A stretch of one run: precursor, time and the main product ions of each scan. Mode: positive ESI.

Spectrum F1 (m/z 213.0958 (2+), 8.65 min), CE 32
>50%: 110.0715	183.9131	195.0857	198.9860
20-50%: 84.9591	88.0759	168.9739	186.0801	201.9214	204.0895

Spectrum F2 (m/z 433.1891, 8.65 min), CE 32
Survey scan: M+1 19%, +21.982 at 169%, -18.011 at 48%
>50%: 70.0656	297.1887	315.1947	379.1553	415.2075
20-50%: 95.0861	111.0809	201.1261	279.1716	397.1707

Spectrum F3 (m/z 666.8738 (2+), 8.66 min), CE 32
>50%: 110.0715	136.0759	201.1233	666.8719
20-50%: 120.0816	129.1023	237.1248	460.2804	600.0438
5-20%: 780.0616

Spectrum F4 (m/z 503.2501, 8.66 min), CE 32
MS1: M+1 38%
>50%: 86.0962	299.1961	315.1952
20-50%: 84.0805	129.1011	153.0417	201.1233	215.0639	317.2028	491.5727

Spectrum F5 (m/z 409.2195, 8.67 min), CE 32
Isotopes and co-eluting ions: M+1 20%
>50%: 409.2156
5-20%: 181.0586
<5%: 251.0901	391.2086

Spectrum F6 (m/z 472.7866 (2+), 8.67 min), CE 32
>50%: 187.1442
20-50%: 86.0965	129.1024	215.1391
5-20%: 84.0809	101.0710	242.1863	243.1342	375.2234	730.4352

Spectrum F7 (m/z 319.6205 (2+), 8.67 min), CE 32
>50%: 264.1048	319.6210
20-50%: 84.0444	86.0964
5-20%: 218.8689	220.8831	241.1025	264.6055	301.2162	412.1782

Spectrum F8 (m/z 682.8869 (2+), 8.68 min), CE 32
>50%: 110.0715	120.0810	129.1025	136.0759
20-50%: 195.0874	201.1233	379.2024	460.2805	462.2952	673.3157

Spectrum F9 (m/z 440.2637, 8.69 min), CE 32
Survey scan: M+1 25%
>50%: 440.2600
20-50%: 53.5134	83.4865	116.0345	158.0443
5-20%: 81.7837

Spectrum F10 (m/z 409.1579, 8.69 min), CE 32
>50%: 181.0591	391.2059
20-50%: 70.0652	237.1078	251.0875	348.1240
5-20%: 308.3729

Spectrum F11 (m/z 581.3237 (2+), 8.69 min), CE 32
>50%: 201.1236	581.3259
20-50%: 86.0965	110.0716	460.2804	571.8284	933.5305
5-20%: 229.1196	467.2674	572.3254

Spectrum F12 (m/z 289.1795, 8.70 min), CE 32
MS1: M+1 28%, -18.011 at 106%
>50%: 217.1223
20-50%: 85.0285	157.1013	271.1687
5-20%: 131.0853	143.0862	169.1004	171.1170	211.1493	253.1590

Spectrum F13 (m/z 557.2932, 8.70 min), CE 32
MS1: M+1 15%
>50%: 557.2941
5-20%: 86.0963	110.0713	371.1561	539.2850
<5%: 61.9175	70.0652	129.1008	136.0770	395.2437

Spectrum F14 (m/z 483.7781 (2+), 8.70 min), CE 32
>50%: 86.0967	187.1441	201.1234	483.7790
20-50%: 84.0805	110.0710	129.1020	215.1373	567.6629	752.4077

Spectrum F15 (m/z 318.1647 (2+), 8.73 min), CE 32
>50%: 318.1616
20-50%: 613.3419
5-20%: 300.2065	614.3470
<5%: 85.0284	202.8720	218.8658	220.8790	322.9526	613.1310

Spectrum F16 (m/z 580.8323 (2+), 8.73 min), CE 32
>50%: 86.0963	201.1235	580.8318
20-50%: 110.0713	460.2791
5-20%: 84.0445	156.0765	229.1178	405.7261	810.4435

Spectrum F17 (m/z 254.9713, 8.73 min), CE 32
>50%: 225.0427	227.0210	240.9388	241.0381
20-50%: 84.9597	139.0729	171.0788	211.0252	226.9255	254.9713

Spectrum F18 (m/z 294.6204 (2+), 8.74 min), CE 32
>50%: 259.1428
20-50%: 185.0585	208.8815	248.9029	257.1279
5-20%: 123.0421	181.0844	236.8778	250.8944	268.9038

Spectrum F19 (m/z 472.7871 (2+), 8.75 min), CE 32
>50%: 130.0503	372.1533
20-50%: 86.0967	245.0759	246.0806	390.1639	454.1245	454.2774
5-20%: 217.0810	371.1541

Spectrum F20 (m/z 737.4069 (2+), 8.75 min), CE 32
>50%: 737.4097
20-50%: 129.1024
5-20%: 566.8647	567.3662	597.8466	728.8970
<5%: 110.0714	120.0811	408.2246	624.3756

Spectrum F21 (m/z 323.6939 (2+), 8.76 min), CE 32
>50%: 72.0809
20-50%: 110.0712	213.0985	299.2007	300.6914	317.2105	426.2738	529.3022
5-20%: 237.1355	312.1656

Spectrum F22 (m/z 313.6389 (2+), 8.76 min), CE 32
>50%: 299.0621	313.6394
20-50%: 72.0809	91.0546	281.0514	300.0622
5-20%: 149.0241	256.1252	295.1655	527.2043

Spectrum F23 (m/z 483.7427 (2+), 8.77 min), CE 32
>50%: 86.0965
20-50%: 132.1017
5-20%: 84.0448	110.0719	120.0814	129.1029	130.0497	302.7908	416.3440	567.6670

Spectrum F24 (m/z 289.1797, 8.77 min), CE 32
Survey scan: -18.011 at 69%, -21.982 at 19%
>50%: 189.0906	217.1235
20-50%: 157.1027	242.9296	271.0602	271.1672
5-20%: 84.9594	169.1009	199.1817	274.9457

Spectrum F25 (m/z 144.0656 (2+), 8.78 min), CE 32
>50%: 84.9598
20-50%: 98.0970
5-20%: 82.9329	98.0602	98.9867	99.0442	102.9705	118.9548	144.0639	146.9871

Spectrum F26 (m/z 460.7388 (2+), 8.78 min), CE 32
>50%: 460.7384
20-50%: 129.1024	159.0915	301.2171
5-20%: 86.0965	110.0716	240.1359	303.2243	319.2271	397.1796

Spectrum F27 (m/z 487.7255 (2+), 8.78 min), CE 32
>50%: 120.0809	137.0459
20-50%: 86.0964	387.1270
5-20%: 110.0712	132.1022	186.1249	207.1133	369.1157	405.1298

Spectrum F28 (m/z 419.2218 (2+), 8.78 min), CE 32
>50%: 110.0714	397.2272
20-50%: 213.0979	397.7281
5-20%: 72.0806	183.1235	359.7079	419.2186	553.3685	581.3558

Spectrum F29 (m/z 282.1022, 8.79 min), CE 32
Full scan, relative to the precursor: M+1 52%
>50%: 253.8799
20-50%: 84.9585	134.0968	225.8831	235.8686	264.0904	267.8973	282.1028
5-20%: 76.8911	197.8909

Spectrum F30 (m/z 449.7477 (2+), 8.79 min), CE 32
>50%: 170.0811
20-50%: 72.0808	84.0449	102.0550	124.0763	129.1030	187.0720	432.2755
5-20%: 84.0809	142.0868

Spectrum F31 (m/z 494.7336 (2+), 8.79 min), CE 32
>50%: 70.0653	74.0604	84.0445	110.0717	120.0814	625.3467
20-50%: 84.0807	86.0966	616.3447	689.8776

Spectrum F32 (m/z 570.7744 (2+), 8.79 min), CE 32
>50%: 136.0757
20-50%: 86.0967	110.0717	129.1026	202.0838
5-20%: 84.0810	201.1257	240.1363	260.1988	705.3702

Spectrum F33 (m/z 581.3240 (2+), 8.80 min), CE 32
>50%: 201.1236	581.3267
20-50%: 86.0964	460.2795	933.5317
5-20%: 110.0716	229.1167	467.2713	523.8086	934.5244

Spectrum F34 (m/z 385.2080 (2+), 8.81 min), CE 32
>50%: 86.0963	209.1150
20-50%: 70.0653	147.0762	197.1274	234.1096	331.1598
5-20%: 84.0444	110.0718	130.0498

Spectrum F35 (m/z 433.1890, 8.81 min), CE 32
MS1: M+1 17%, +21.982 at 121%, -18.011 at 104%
>50%: 86.0969	94.8756	201.1259	215.7797	302.7901	315.1983	379.1476

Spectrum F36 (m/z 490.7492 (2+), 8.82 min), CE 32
>50%: 201.1235
20-50%: 86.0965	229.1186	653.3124	752.3799
5-20%: 72.0809	156.1019	328.1872	540.2274	753.3829

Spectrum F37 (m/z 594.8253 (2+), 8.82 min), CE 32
>50%: 86.0965
20-50%: 110.0711	129.1022	187.1443	446.3034	683.3551	683.6878	684.0167
5-20%: 197.1288	215.1388

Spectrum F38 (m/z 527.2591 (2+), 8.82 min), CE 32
>50%: 136.0760
20-50%: 84.0802	86.0962	129.1018	302.8006	527.2596
5-20%: 141.9394	439.3170

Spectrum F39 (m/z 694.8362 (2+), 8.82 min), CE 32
>50%: 110.0714
20-50%: 120.0810	129.1015	694.8325
5-20%: 136.0755	195.0871	201.1246	225.0991	269.1634	832.7469

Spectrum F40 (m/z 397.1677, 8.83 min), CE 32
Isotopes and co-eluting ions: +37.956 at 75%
>50%: 86.0971	297.1808

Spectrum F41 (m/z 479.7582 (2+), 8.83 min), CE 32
>50%: 201.1236
20-50%: 84.0445	86.0966	148.0606	229.1185	328.1873
5-20%: 102.0549	130.0502	241.0817	258.1090

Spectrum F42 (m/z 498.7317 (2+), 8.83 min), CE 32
>50%: 498.7323
20-50%: 434.2108
5-20%: 84.0445	102.0550	289.6648	376.6972	425.7009	434.7123	441.2192	490.2178

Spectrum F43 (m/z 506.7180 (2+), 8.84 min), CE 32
>50%: 84.0444	102.0550	201.1237	433.1911
20-50%: 86.0966	130.0501	148.0603	419.1938	498.2065	506.7204

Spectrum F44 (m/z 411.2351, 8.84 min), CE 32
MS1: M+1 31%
>50%: 411.2390
5-20%: 393.2263
<5%: 86.0961	88.0393	220.1127	302.7763	392.3513

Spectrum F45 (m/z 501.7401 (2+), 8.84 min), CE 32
>50%: 501.7402
20-50%: 980.4952
5-20%: 84.0443	86.0965	102.0553	201.1241	215.1400	243.1351	981.4819
<5%: 258.1084

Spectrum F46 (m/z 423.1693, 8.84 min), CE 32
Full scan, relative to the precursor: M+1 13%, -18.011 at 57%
>50%: 361.1298	405.1566	423.1738
20-50%: 217.0683	343.1142	374.8580	387.1403
5-20%: 279.0770	369.1357

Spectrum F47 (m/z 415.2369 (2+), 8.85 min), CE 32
>50%: 201.1234	229.1184
20-50%: 84.0445	86.0965	130.0503	147.0765	258.1078	328.1864
5-20%: 102.0550	241.0813

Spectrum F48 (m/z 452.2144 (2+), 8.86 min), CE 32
>50%: 71.8166	84.0453	102.0566	110.0719	179.2343	188.0743	200.5700	205.0972	366.6865	603.3236

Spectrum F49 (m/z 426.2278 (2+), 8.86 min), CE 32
>50%: 201.1235
20-50%: 86.0964	623.3386
5-20%: 141.1023	156.1024	202.1257	229.1172	495.2847	524.2673	624.3477

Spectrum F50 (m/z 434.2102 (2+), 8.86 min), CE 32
>50%: 434.2100
5-20%: 84.0445	102.0549	289.6651	347.1785	354.1870	361.1774	376.6974	411.6977	425.6958

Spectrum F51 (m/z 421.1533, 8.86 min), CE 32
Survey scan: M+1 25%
>50%: 277.0749	295.0854	403.1379	421.1479
20-50%: 259.0639
5-20%: 245.1158	329.0844	333.0939	367.1164	385.1320

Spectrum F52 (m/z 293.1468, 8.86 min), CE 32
>50%: 293.1449
5-20%: 169.0596
<5%: 151.0479	203.8792	220.8822	248.9002	261.0226	275.1425	276.1234	279.9194

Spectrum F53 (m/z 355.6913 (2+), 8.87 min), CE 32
>50%: 110.0713	136.0760	195.0878	299.1996
20-50%: 167.0919	178.0620	182.0818	317.2098	346.6861	376.1663

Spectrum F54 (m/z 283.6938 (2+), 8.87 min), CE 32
>50%: 110.0718	170.9154	198.9478	216.9183	223.0151	226.9776	244.9923	254.9794	269.0653	301.0636

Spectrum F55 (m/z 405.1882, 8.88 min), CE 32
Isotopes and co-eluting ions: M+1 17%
>50%: 405.1862
20-50%: 387.1469
5-20%: 307.0847
<5%: 289.0753	313.1133	329.1049	331.1212	347.1147	369.1414	373.1995

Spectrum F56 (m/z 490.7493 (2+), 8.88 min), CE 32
>50%: 201.1230
20-50%: 86.0965	229.1184	653.3069	752.3779
5-20%: 72.0809	110.0706	129.1029	540.2263	753.3747

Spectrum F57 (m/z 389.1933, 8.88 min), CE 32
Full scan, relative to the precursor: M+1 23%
>50%: 389.1933
<5%: 371.1811

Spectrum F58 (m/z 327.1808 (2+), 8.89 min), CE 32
>50%: 110.0713	136.0759	156.0774
20-50%: 98.9841	299.2007	317.2119	318.1729	319.1387	472.2844
5-20%: 301.1282

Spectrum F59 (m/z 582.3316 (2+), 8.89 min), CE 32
>50%: 201.1236	582.3343
20-50%: 86.0965	110.0712	462.2953	572.8307
5-20%: 202.1274	229.1181	573.3254	935.5411

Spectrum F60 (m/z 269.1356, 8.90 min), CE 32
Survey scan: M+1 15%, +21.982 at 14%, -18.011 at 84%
>50%: 269.1364
5-20%: 84.9598	222.8994	223.0121	224.9510	240.9684	242.9612	254.9786	256.9588
<5%: 197.0980

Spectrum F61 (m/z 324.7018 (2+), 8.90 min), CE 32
>50%: 72.0809	301.6991
20-50%: 110.0714	428.2908	531.3160
5-20%: 55.0543	213.0983	302.2014	312.1669	532.3223

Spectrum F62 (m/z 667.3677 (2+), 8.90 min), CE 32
>50%: 201.1234	667.3742
20-50%: 110.0715	120.0815	129.1037	229.1196	460.2829
5-20%: 136.0769	141.1035	658.3742

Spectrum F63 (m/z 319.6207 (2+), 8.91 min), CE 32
>50%: 319.6208
20-50%: 84.0445	86.0965
5-20%: 102.0551	129.0663	255.5920	264.1052	283.0236	366.0625	525.1516

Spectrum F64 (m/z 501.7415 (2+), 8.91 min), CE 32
>50%: 72.0809	74.0601	119.0817	136.0759	165.0549	182.0815	722.3348	773.3704
20-50%: 86.0964	821.4015

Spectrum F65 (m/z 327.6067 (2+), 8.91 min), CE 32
>50%: 86.0965
20-50%: 84.0445	292.0376	304.6047	327.6072	364.0247	382.0346
5-20%: 102.0552	295.5986	410.0280

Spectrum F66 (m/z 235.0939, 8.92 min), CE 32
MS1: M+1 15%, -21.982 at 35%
>50%: 235.0919
5-20%: 101.0584
<5%: 84.9594	145.0186	146.9691	188.9647	189.0448	202.8964	220.9018	220.9885

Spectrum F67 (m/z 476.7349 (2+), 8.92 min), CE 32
>50%: 86.0965	132.1019	395.1809
20-50%: 377.1692
5-20%: 84.0445	102.0553	120.0806	245.1841	373.2020	459.1454

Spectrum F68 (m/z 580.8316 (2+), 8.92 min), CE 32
>50%: 86.0964	110.0714	201.1236	580.8337
20-50%: 84.0811	129.1029	460.2789
5-20%: 229.1188	572.3235	933.5261

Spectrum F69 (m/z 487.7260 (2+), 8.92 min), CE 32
>50%: 120.0808
20-50%: 86.0964	387.1257
5-20%: 110.0715	132.1015	381.1690	469.0929	487.7221	740.3270	827.3647

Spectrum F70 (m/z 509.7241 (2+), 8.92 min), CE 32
>50%: 509.7248
20-50%: 136.0761	333.1315	396.1015	487.7117
5-20%: 74.0601	86.0966	406.1809	428.1908	488.2140

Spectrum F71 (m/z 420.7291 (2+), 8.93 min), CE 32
>50%: 403.1272
20-50%: 245.1131	385.1132
5-20%: 79.0629	86.5601	135.4351	208.0960	323.1269	341.1405	468.6434

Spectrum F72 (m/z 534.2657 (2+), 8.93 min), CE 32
>50%: 86.0963	110.0709	182.0813	516.3104
20-50%: 84.0442	136.0746	165.0543	302.7906	480.2259	1046.5004

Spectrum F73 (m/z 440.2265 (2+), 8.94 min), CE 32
>50%: 72.0809	136.0758	165.0549	182.0814
20-50%: 86.0964	373.1371
5-20%: 227.0653	244.0920	358.1583	486.2207

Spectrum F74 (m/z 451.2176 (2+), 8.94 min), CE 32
>50%: 72.0808	136.0761	182.0807	442.2125
20-50%: 84.0443	86.0966	165.0547	204.0629	442.7102	469.2003

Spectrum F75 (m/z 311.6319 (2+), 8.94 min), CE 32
>50%: 84.0445	311.6320
20-50%: 86.0965
5-20%: 85.0284	279.6244	288.6296	296.9160	302.6204	315.8840	350.0870

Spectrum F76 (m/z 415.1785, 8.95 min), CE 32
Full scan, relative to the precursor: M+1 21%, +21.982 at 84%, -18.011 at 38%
>50%: 86.0964	297.1835	315.1957	397.1765
20-50%: 62.0135	84.0433

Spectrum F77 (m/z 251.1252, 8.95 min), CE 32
>50%: 206.9811	223.0129	251.1283
20-50%: 188.9689	224.9924	236.9893	241.0244
5-20%: 59.0493	205.0041	218.9790

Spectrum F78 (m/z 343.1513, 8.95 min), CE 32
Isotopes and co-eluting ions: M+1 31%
>50%: 343.1516
5-20%: 84.0448	86.0969	297.8757

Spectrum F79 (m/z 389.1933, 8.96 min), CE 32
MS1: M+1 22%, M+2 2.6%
>50%: 389.1935
<5%: 371.1815

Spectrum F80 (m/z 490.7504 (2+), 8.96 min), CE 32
>50%: 72.0809	86.0968	136.0762	165.0548	182.0815
5-20%: 84.0441	110.0724	123.0439	201.1246	281.1496

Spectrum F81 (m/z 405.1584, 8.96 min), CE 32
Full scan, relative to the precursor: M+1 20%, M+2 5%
>50%: 387.1479	405.1592
5-20%: 259.0621	369.1372
<5%: 56.9650	261.0857	277.0765	327.1283	329.1052

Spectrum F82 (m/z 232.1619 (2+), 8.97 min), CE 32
>50%: 223.1568
20-50%: 183.9124	223.6585
5-20%: 84.0811	143.0711	166.1056	201.0464	214.1515	217.9545	428.2771

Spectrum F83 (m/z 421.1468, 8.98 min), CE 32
>50%: 403.1212
5-20%: 245.1148	277.0506	329.0830	331.0986	385.1089
<5%: 204.9938	295.0602	341.1364	349.1057

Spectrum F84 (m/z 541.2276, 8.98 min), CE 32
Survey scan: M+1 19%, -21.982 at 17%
>50%: 541.2197
20-50%: 355.1881	373.1971	523.2171
5-20%: 72.0811	86.0967	110.0719	131.1113	190.0084	305.8777

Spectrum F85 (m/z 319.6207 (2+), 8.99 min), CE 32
>50%: 319.6213
20-50%: 84.0445	86.0965
5-20%: 110.0711	136.0763	156.0771	202.8714	218.8697	220.8854	264.1047

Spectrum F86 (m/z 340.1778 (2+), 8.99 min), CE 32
>50%: 340.1779
20-50%: 657.3679
5-20%: 658.3690
<5%: 56.3208	86.0967	138.9094	204.9645	215.8297	343.2574	657.1276

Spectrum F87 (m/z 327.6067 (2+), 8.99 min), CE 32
>50%: 136.0758
20-50%: 86.0965	110.0714	156.0770	446.3018
5-20%: 98.9840	305.1871	310.1802	319.1404	474.3022

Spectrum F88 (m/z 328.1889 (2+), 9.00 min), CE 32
>50%: 136.0758
20-50%: 110.0714	156.0772	446.3017
5-20%: 86.0965	119.0489	305.1843	310.1757	319.1396	474.2968

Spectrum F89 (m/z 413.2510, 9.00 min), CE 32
>50%: 301.1408
20-50%: 110.0723	201.1240	351.1514	395.1749
5-20%: 84.0807	189.0166	232.1173	333.1352	399.1662

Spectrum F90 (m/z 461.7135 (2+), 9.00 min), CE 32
>50%: 110.0717	120.0805	159.0910	315.1976	345.1093	389.1530	407.1526	420.7086	429.7124	430.2068

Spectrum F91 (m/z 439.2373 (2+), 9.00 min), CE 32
>50%: 439.2397
20-50%: 407.1594
5-20%: 79.9814	327.9715	387.1399	407.2793	428.9727	484.1317

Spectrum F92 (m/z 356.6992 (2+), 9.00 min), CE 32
>50%: 110.0716	136.0759
20-50%: 182.0809	195.0875	338.6899	376.1598	428.2879	456.2856	637.3677
5-20%: 347.6930

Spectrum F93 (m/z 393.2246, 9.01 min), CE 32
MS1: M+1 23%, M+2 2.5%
>50%: 393.2249
5-20%: 375.2143

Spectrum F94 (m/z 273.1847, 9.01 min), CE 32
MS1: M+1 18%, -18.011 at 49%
>50%: 273.1823
5-20%: 129.0700	131.0857	145.1015	155.0856	171.1164	181.1009	211.1484	237.1637	255.1741

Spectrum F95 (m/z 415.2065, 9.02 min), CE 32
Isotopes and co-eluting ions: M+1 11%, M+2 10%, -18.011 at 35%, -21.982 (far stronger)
>50%: 415.2071
<5%: 353.1722	371.1946	397.2014

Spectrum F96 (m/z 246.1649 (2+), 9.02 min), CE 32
>50%: 183.9121	237.1600
20-50%: 199.9436	213.9579	217.9542
5-20%: 180.1082	201.9230	228.1479	231.9694	237.6603

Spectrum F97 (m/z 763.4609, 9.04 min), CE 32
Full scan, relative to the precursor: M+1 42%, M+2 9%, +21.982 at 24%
>50%: 393.2242
5-20%: 375.2096
<5%: 331.1764	357.1924

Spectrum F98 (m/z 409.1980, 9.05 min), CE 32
>50%: 347.1527	391.1788
20-50%: 329.1419	355.1586	373.1678
5-20%: 229.0922	311.1310	337.1460	365.1641
<5%: 221.0867

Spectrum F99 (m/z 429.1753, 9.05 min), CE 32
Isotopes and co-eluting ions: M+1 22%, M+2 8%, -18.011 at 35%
>50%: 339.1267	361.1277	379.1382	397.1487	411.1543	429.1697
20-50%: 187.0072	341.1037	343.1184	367.1260

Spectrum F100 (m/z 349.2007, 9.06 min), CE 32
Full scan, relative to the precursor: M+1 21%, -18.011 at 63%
>50%: 313.1798	331.1901	349.1985
20-50%: 185.0966	295.1695
5-20%: 85.0647	109.0651	199.1124	211.1102	277.1584

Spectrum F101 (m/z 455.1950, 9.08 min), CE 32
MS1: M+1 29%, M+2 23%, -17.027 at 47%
>50%: 86.0959	110.0711	201.1227	409.1937
20-50%: 84.0802	99.9305	302.8329	391.1872

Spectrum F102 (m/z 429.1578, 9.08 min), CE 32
>50%: 339.1267	343.1173	361.1291	367.1193	379.1394	397.1485	411.1541
20-50%: 80.8749	151.9108

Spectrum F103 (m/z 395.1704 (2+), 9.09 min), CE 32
>50%: 136.0759
20-50%: 337.6575
5-20%: 91.0545	107.0492	119.0491	273.1360	313.6382	329.1442	377.2273	626.2700

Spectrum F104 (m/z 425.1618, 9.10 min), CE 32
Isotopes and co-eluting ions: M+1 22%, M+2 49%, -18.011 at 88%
>50%: 363.1270	371.1292	407.1547
20-50%: 249.1060	302.8082	345.1149	389.1325

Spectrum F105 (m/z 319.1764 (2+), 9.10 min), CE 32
>50%: 110.0718	202.8735	218.8649	220.8844	261.0412	301.2111	322.9491
20-50%: 219.8748	302.1030	304.9386

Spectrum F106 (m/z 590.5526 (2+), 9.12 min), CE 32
>50%: 86.0965	110.0714
20-50%: 201.1241
5-20%: 84.0447	84.0811	102.0554	136.0767	185.1660	229.1170	903.4350

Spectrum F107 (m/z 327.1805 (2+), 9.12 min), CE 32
>50%: 136.0758	156.0769
20-50%: 110.0717	299.2015	318.1725	319.1407	472.2820
5-20%: 98.9841	119.0488	317.2120

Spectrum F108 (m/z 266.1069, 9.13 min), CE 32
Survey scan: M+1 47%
>50%: 182.0500	266.1056
20-50%: 237.9070
5-20%: 84.9597	219.8993	231.0692	240.9647	248.0957	251.9216
<5%: 252.9263

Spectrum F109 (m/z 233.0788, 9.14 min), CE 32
>50%: 173.0488	201.0453	233.0754
20-50%: 155.0381	219.0227
5-20%: 84.9595	189.0162	191.0591	205.0112	224.1653

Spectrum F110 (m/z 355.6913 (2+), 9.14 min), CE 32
>50%: 86.0964	132.1021
20-50%: 110.0717	136.0766	197.1285	261.0222	299.2035	301.2158	319.2272
5-20%: 195.0892

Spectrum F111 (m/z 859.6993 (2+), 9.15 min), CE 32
>50%: 120.0808	129.1026	136.0763	462.2940
20-50%: 195.0865	201.1227	245.0764	460.2796	854.9021	855.4445

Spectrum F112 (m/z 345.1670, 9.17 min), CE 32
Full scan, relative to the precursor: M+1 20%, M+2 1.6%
>50%: 345.1672
<5%: 327.1567

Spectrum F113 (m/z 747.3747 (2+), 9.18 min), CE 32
>50%: 311.1354	439.1924	570.2352
20-50%: 129.1024	169.1329	189.1240	385.2431	669.3126	697.3787	747.3806

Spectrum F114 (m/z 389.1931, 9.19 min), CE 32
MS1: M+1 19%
>50%: 389.1935
<5%: 371.1839

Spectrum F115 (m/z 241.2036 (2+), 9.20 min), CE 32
>50%: 58.0654	241.2055	342.2639
20-50%: 81.0700	123.1169	183.9120
5-20%: 84.0811	140.1433	143.0854	343.2679

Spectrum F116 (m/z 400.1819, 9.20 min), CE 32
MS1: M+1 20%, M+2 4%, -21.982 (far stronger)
>50%: 400.1819
5-20%: 176.0659	186.0504	287.0981
<5%: 173.0303	207.1125	259.1037	269.0897	289.1510	372.1879

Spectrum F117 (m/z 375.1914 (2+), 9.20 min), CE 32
>50%: 86.0964	132.1021	394.1649	412.1749
20-50%: 361.1321
5-20%: 197.1294	253.0853	271.0982	317.1418	395.1710

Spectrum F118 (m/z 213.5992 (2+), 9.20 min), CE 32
>50%: 183.9123
20-50%: 84.0446	88.0757	198.9857	201.9232
5-20%: 159.0137	185.9290	203.9395	206.5938	217.9541

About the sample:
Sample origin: Homo sapiens
MS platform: Thermo Q Exactive HF-X Orbitrap
Birth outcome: Live birth
Clinical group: low semen quality
Material: seminal plasma
This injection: chromatography: Reversed phase; Acquity UPLC HSS T3 C18 (100 x 2.1mm, 1.8um); seminal quality: LSQ
Study: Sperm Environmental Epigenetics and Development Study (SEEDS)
